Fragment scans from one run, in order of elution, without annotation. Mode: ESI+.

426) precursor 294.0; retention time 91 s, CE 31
m/e	abundance
276.1	1000

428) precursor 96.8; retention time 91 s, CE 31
m/e	abundance
55.1	1000
68.6	245
69.3	699
79.2	152

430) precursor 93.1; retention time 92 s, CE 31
m/e	abundance
57.2	85
75.1	1000
77.1	94

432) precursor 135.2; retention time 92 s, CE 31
m/e	abundance
89.1	1000

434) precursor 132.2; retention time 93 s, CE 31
m/e	abundance
86.2	1000

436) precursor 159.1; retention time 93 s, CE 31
m/e	abundance
99.1	1000
100.1	656
117.1	104
141.0	212

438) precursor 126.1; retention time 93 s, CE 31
m/e	abundance
109.1	1000

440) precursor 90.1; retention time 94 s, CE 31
m/e	abundance
60.4	58
61.5	284
62.2	340
72.1	1000
73.3	49
90.2	22

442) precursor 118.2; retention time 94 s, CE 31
m/e	abundance
72.1	1000
100.1	31

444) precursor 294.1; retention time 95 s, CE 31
m/e	abundance
276.1	1000

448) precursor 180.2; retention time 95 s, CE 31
m/e	abundance
110.1	201
133.1	237
134.1	303
135.1	378
137.1	1000
138.1	157
145.0	33
151.0	44
152.0	40
161.1	55
162.1	479
163.2	628
165.0	92
180.2	514

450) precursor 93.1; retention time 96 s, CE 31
m/e	abundance
57.1	145
75.1	1000

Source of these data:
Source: Rattus norvegicus
Acquired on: Thermo Q Exactive Orbitrap
Material: brain tissue
Method: positive mode, reversed phase C18-PFP
Sample: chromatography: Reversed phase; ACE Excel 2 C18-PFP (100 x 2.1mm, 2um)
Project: Cocaine administration and withdrawal
